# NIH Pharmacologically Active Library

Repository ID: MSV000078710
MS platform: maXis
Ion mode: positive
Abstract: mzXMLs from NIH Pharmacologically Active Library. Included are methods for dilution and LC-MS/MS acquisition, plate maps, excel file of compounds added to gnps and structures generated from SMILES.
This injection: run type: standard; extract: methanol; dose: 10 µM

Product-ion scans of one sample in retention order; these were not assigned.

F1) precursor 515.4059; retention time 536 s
strong (>30%): 115.024 143.016
medium (5-30%): 89.008 98.047 102.902 104.998 105.035 113.014 116.030 133.094 140.826 163.143 173.135 198.096 300.359 376.289 438.650 513.411

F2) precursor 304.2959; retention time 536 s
strong (>30%): 212.239 304.295
medium (5-30%): 91.055 92.059 120.085 158.071 180.947 198.126 199.145 213.239 218.146 221.084 245.228 270.188 273.144 275.151 302.184 302.285

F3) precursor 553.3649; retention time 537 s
strong (>30%): 95.083 178.118 296.330 298.307 298.340 313.177 358.139 463.388 505.473 509.378 509.410 511.392 545.638 550.354 550.530 550.623 551.353 551.407

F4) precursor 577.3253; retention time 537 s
strong (>30%): 240.957 242.954 409.140
medium (5-30%): 59.013 110.099 142.939 170.935 171.135 184.931 209.111 224.948 241.966 411.140 431.394 561.031 575.368 575.411 575.442

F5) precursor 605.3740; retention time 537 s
strong (>30%): 537.390 538.399
medium (5-30%): 94.065 122.093 161.111 345.169 402.857 408.361 441.448 495.260 510.308 517.370 539.391 559.335 565.420 602.557 603.407 603.491

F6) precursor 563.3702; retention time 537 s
strong (>30%): 563.374
medium (5-30%): 113.849 253.266 257.241 269.136 282.278 358.090 384.241 394.180 490.708 518.592 530.384 533.428 560.390 561.116 561.398 561.465 561.526

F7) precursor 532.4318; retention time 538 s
strong (>30%): 115.022 143.017
medium (5-30%): 89.004 95.089 106.004 121.104 123.937 133.030 135.111 144.023 145.009 161.027 283.788 288.854 341.327 369.226 385.178 529.418

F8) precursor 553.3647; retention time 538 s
strong (>30%): 105.068 145.108 156.078 220.171 229.180 267.076 298.357 300.359 313.190 397.228 461.274 465.267 511.442 550.621 550.871 551.357 551.434 551.627

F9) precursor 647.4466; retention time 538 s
strong (>30%): 147.116 291.114 347.173 647.455
medium (5-30%): 217.042 235.053 263.898 273.105 311.144 329.168 423.206 441.282 505.849 535.322 537.381 591.390 644.897 645.503

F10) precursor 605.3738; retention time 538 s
strong (>30%): 537.393 538.389 539.378 539.408 603.395
medium (5-30%): 94.065 147.121 242.149 288.823 314.838 382.235 485.370 521.129 540.415 540.642 547.699 572.284 572.365

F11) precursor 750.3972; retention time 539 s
strong (>30%): 709.378 710.379 711.379
medium (5-30%): 693.343 694.350 695.349 712.379
weak (<5%): 331.139 333.066 387.209 447.139 487.181 521.214 631.423 653.322 696.348 709.161 713.385

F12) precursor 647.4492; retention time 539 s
strong (>30%): 291.115 347.176 647.456
medium (5-30%): 114.102 135.087 147.116 189.052 235.055 292.114 348.178 441.287 514.493 529.733 531.658 538.380 538.412 591.427 645.927

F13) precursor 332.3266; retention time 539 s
strong (>30%): 91.055 156.122 158.100 161.113 189.065 230.193 240.265 241.273 286.136 302.172 304.186 305.190 332.331
medium (5-30%): 212.083 218.190

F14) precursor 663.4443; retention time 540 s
strong (>30%): 551.322 607.390
medium (5-30%): 151.026 222.949 289.103 345.164 383.142 439.201 440.201 495.257 496.267 552.332 553.341 607.311 608.371 608.408 661.458 663.437

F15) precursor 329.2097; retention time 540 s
strong (>30%): 200.089 233.110 240.267 326.283
medium (5-30%): 110.925 117.070 130.066 134.935 143.005 164.932 182.928 209.989 221.007 239.964 242.121 246.167 256.124 296.138

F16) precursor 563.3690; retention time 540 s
strong (>30%): 563.377
medium (5-30%): 155.087 161.141 174.142 212.100 231.172 276.181 276.281 321.665 426.270 474.343 510.784 537.060 560.378 561.349 561.381 561.414 561.521

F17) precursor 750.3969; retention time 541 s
strong (>30%): 709.380 710.384 711.378
medium (5-30%): 653.318 693.350 694.346 695.348 712.386 713.376
weak (<5%): 251.088 269.092 387.211 401.193 448.155 473.130 631.425 637.285 654.299

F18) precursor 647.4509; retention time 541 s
strong (>30%): 147.116 291.114 347.174 647.457
medium (5-30%): 148.120 235.048 242.954 289.098 348.178 385.238 439.296 441.291 442.296 443.299 538.400 591.400 645.456 645.499

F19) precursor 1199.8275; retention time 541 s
strong (>30%): 537.391 538.397
medium (5-30%): 121.103 133.087 381.387 432.444 509.185 534.918 539.401 541.373 685.423 685.435 686.420 687.452 1177.788 1197.778
weak (<5%): 260.025 313.198

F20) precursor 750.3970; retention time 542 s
strong (>30%): 709.381 710.386 711.378 712.383
medium (5-30%): 235.015 521.220 653.326 693.348 694.351 695.349 696.350
weak (<5%): 333.077 447.156 631.417 655.308 679.312 710.673 713.386

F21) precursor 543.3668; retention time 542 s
strong (>30%): 162.932 531.739 540.392 541.401 541.564
medium (5-30%): 134.942 146.941 150.135 171.107 172.113 178.982 180.956 194.085 198.968 259.138 340.145 403.144 539.388

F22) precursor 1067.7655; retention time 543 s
strong (>30%): 537.394 551.415 552.422 553.375 554.384
medium (5-30%): 197.125 299.836 313.173 314.200 329.232 333.111 355.076 434.119 525.839 538.461 554.311 555.344 705.466

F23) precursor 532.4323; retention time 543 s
strong (>30%): 115.021 143.016
medium (5-30%): 62.004 105.000 116.020 120.905 126.917 133.031 139.056 144.022 144.048 145.013 157.953 161.029 163.030 257.200 400.054 511.497

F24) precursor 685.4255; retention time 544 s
strong (>30%): 400.994 475.802 537.391 538.406 621.426 682.460 683.435 683.593 685.430
medium (5-30%): 173.078 193.196 238.174 266.992 281.056 391.238 496.289 627.359 641.940

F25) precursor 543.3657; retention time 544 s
strong (>30%): 180.945 540.388 541.392 543.367
medium (5-30%): 109.101 126.978 138.934 150.099 160.919 184.940 185.130 216.983 230.993 275.062 309.998 329.125 331.105 541.323

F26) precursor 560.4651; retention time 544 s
strong (>30%): 122.102 126.067 192.199 233.175 264.095 272.142 281.791 324.184 331.214 332.875 346.341 415.264 515.285 521.368 525.405 545.211 545.708 558.494

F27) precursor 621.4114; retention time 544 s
strong (>30%): 240.959 242.958 409.144 411.140 577.331 579.326
medium (5-30%): 122.942 168.938 170.935 180.945 222.941 410.156 578.333 579.396 580.342 581.332 595.470 619.442

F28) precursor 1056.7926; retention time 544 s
strong (>30%): 537.396 538.398 539.397
medium (5-30%): 540.395
weak (<5%): 541.397

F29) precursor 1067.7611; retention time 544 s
strong (>30%): 313.186 537.392 538.396 551.405 553.378 553.440 554.368 555.351
medium (5-30%): 195.154 261.942 356.068 442.813 485.581 518.670 537.842 540.395 551.198 557.349

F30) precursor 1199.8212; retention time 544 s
strong (>30%): 537.393 538.398 685.438
medium (5-30%): 537.168 537.925 539.404 540.383 542.435 549.663 629.414 686.440 687.436 687.486 1199.815
weak (<5%): 195.135 289.155 536.430 538.525

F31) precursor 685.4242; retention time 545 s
strong (>30%): 685.430
medium (5-30%): 115.072 173.083 227.133 233.172 369.100 414.360 429.259 430.097 495.242 505.321 505.353 537.397 632.393 639.591 682.452 683.442 683.650

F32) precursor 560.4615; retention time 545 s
strong (>30%): 233.193 327.147 388.208 393.185 448.362 449.214 468.307 479.042 494.370 498.334 517.465 521.398 534.251 537.384 557.441 558.432 558.512 558.682

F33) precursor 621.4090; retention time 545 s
strong (>30%): 240.958 242.957 409.147 411.146 577.329 578.336 579.336 621.414
medium (5-30%): 110.059 168.942 170.938 186.970 222.958 224.940 241.956 247.013 410.140 619.398

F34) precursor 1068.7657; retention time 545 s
strong (>30%): 537.394 538.399 551.410 553.368
medium (5-30%): 90.974 149.045 214.076 283.018 355.067 493.768 539.410 551.311 554.382 556.354 557.455 573.332 616.340 945.680

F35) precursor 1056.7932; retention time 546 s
strong (>30%): 537.394 538.397 539.395
medium (5-30%): 540.395
weak (<5%): 541.396

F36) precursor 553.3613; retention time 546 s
strong (>30%): 550.625 551.389 551.629
medium (5-30%): 124.889 173.135 191.036 199.097 284.235 298.347 299.348 447.217 510.300 510.408 513.384 532.652 533.419 550.535 551.360

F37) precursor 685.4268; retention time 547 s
strong (>30%): 166.088 173.078 333.143 347.180 367.141 423.198 518.348 537.395 538.400 539.392 571.347 621.448 627.812 629.379 630.358 639.758 681.492 683.499

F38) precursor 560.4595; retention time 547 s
strong (>30%): 101.061 197.133 203.182 266.166 270.031 276.890 297.198 330.833 340.184 346.324 395.224 409.331 441.427 509.486 522.366 558.324 558.442 560.457

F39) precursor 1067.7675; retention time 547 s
strong (>30%): 313.169 537.394 538.377 538.408 539.400 551.415 552.422 553.369 554.370
medium (5-30%): 279.843 315.184 345.902 473.668 536.757 551.886 556.393 558.310 643.827

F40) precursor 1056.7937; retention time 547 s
strong (>30%): 537.394 538.398 539.397
medium (5-30%): 540.394 541.398
weak (<5%): 542.404 543.873

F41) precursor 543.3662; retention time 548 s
strong (>30%): 162.933 164.933 180.947 182.943 184.180 218.975 218.999 220.981 222.998 233.014 247.023 261.040 287.054 329.109 331.096 538.376 540.402 541.395

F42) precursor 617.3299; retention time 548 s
strong (>30%): 240.960 409.145 577.330
medium (5-30%): 130.997 162.937 168.936 180.943 192.933 216.982 218.994 222.950 241.959 242.955 331.116 411.145 412.146 578.334 579.329

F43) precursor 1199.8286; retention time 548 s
strong (>30%): 537.393 538.396 685.428
medium (5-30%): 412.991 539.401 686.447 687.425
weak (<5%): 158.968 180.896 217.747 275.128 401.735 416.034 535.005 537.319 540.392 545.368 687.464

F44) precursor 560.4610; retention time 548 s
strong (>30%): 151.073 175.134 191.991 194.909 204.102 214.948 228.211 287.222 306.318 406.348 411.411 461.060 463.345 471.232 521.370 523.389 539.078 549.344

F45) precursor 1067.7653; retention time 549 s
strong (>30%): 313.184 537.390 553.367 554.365 555.376
medium (5-30%): 240.760 411.169 449.167 459.758 474.911 507.152 538.396 551.338 551.425 552.414 552.858 554.455 556.372

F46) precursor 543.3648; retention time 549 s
strong (>30%): 162.935 180.942 182.942 188.940 202.967 216.981 218.993 220.997 222.993 230.999 232.996 234.955 235.002 261.025 301.072 329.105 509.153 540.390

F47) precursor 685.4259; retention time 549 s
strong (>30%): 685.430
medium (5-30%): 117.092 137.021 173.080 218.994 226.099 228.147 341.382 358.866 429.081 473.879 506.345 537.386 538.400 539.402 539.457 540.401 626.092

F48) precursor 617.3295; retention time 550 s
strong (>30%): 180.944 222.946 240.957 242.956 409.144 577.332 579.326
medium (5-30%): 162.934 168.938 220.981 233.005 287.056 329.108 331.124 333.117 421.154 422.161 580.328

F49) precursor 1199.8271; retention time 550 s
strong (>30%): 537.394 538.397
medium (5-30%): 539.389 540.390 685.430 686.437 687.432
weak (<5%): 158.962 187.817 324.133 342.928 345.335 465.013 487.727 536.964 539.490 552.844 685.596

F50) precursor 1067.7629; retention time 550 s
strong (>30%): 537.382 553.372 554.370
medium (5-30%): 139.150 158.968 309.118 534.379 538.388 549.526 551.409 552.388 552.418 552.984 553.453 555.377 594.721 787.655 1066.061

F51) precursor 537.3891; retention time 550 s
strong (>30%): 537.392
weak (<5%): 123.116 134.099 145.009 159.058 231.003 261.201 280.059 312.230 326.294 342.320 369.206 370.212 373.448 381.795 387.231 463.144 477.065

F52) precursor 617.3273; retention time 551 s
strong (>30%): 180.947 240.959 242.957
medium (5-30%): 162.935 164.936 186.949 188.949 208.978 218.994 221.000 222.944 222.990 230.994 329.105 403.153 409.140 577.332 578.332

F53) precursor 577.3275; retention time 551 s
strong (>30%): 170.931 196.944 222.941 240.959 242.952 409.145 410.153 411.144
medium (5-30%): 124.829 127.060 138.823 168.945 188.948 191.041 223.946 241.966 284.231 407.741

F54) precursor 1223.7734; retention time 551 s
strong (>30%): 577.333 578.339 579.333 709.378
medium (5-30%): 240.961 242.954 409.145 410.147 411.138 447.056 577.179 579.213 580.343 581.327 710.373 711.384 712.381
weak (<5%): 538.406

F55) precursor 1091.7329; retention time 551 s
strong (>30%): 577.330 579.331
medium (5-30%): 124.856 157.079 240.959 242.962 249.985 395.279 409.143 410.147 411.141 496.908 537.396 539.400 576.483 578.336 580.331 581.328

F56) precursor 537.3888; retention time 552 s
strong (>30%): 537.392
weak (<5%): 109.096 144.962 159.106 195.964 207.090 211.142 225.154 269.028 322.102 359.998 369.207 425.425 488.339 493.494 501.164 526.039 534.500

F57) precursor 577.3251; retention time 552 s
strong (>30%): 168.938 240.958 409.149 411.138
medium (5-30%): 90.981 122.091 122.995 171.940 180.926 213.111 222.941 226.935 241.958 242.956 412.260 413.137 474.816 535.420

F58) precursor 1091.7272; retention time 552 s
strong (>30%): 240.958 577.335 578.330 579.334
medium (5-30%): 186.948 241.967 258.257 306.907 359.900 380.773 409.147 411.150 413.141 537.398 538.792 539.386 580.320 581.324

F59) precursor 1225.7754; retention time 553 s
strong (>30%): 577.334 579.333
medium (5-30%): 183.141 240.959 409.144 410.137 411.142 537.395 538.388 578.330 580.342 581.339 709.380 710.377 711.381 712.371
weak (<5%): 264.908 579.183

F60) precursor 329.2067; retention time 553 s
strong (>30%): 116.930 118.920 134.940 136.935 144.935 144.991 146.932 149.105 153.032 162.933 180.944 181.055 182.941 185.002 187.079 216.979
medium (5-30%): 118.964 180.854

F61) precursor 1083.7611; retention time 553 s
strong (>30%): 537.396
medium (5-30%): 219.179 226.950 267.252 277.928 283.118 362.928 372.884 434.853 492.199 538.390 539.393 540.394 551.437 564.422 565.443 569.354 569.456

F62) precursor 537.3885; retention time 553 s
strong (>30%): 537.394
medium (5-30%): 369.208
weak (<5%): 62.894 95.087 117.019 144.969 174.216 260.909 299.226 313.152 341.044 348.115 440.675 463.817 483.495 513.610 524.247 535.444

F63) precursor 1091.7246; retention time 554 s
strong (>30%): 409.143 577.334 579.334
medium (5-30%): 162.907 222.942 240.957 242.945 252.880 318.376 371.141 410.151 411.139 498.197 509.706 537.394 578.330 580.308 580.346

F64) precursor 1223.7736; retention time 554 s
strong (>30%): 409.146 577.332 578.334 579.333 709.381
medium (5-30%): 227.088 240.966 242.953 332.889 402.845 411.134 532.009 578.654 580.331 581.361 710.382 711.381 712.379

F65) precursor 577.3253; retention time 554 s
strong (>30%): 240.959
medium (5-30%): 150.939 186.943 196.946 202.006 212.963 236.925 241.957 274.814 274.837 309.328 388.808 409.126 409.178 410.137 411.147 471.301 577.328

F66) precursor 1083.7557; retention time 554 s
strong (>30%): 537.390
medium (5-30%): 158.958 311.970 330.215 387.420 399.875 521.602 537.513 538.307 538.397 539.386 540.390 550.713 553.336 569.367 570.373 571.377 571.499

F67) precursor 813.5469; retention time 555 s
strong (>30%): 134.933 158.960 193.088 216.981 230.879 293.827 298.321 301.139 373.122 429.090 533.832 537.392 538.390 579.391 665.140 730.971 763.544 810.436

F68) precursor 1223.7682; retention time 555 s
strong (>30%): 577.332 578.340 579.329
medium (5-30%): 240.958 242.957 346.402 411.144 415.191 537.382 538.409 580.325 581.334 665.741 709.377 710.323 710.379 711.391 712.370

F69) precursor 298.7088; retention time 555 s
strong (>30%): 85.994 130.080 130.164 145.837 145.965 147.175 168.076 184.120 188.019 198.121 198.962 202.864 212.144 216.986 217.982 234.991 253.011 281.156

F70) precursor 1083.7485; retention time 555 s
strong (>30%): 537.395 538.396 569.361
medium (5-30%): 111.114 151.953 331.130 429.201 478.710 539.389 539.818 558.700 565.410 570.370 574.529 611.747 869.613 933.447 1034.360

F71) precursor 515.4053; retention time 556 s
strong (>30%): 105.000 115.021 143.014
medium (5-30%): 89.003 116.026 125.098 133.038 145.020 161.020 161.096 214.913 240.838 307.207 315.764 366.855 369.272 404.653 495.375

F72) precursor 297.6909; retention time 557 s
strong (>30%): 60.031 97.952 110.978 115.906 126.951 144.961 146.997 158.919 158.941 176.943 184.002 184.107 202.007 204.768 216.988 234.997 238.884 261.179

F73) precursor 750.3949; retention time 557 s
strong (>30%): 709.377 711.372
medium (5-30%): 107.968 322.913 336.202 348.231 384.183 385.976 405.222 429.099 464.804 507.193 645.049 653.333 681.154 693.339 695.333 710.379

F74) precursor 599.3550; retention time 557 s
strong (>30%): 216.984 234.989 599.361
medium (5-30%): 66.917 72.971 121.102 139.978 158.924 162.980 180.212 222.908 253.005 376.266 385.174 403.185 514.761 519.840 597.317
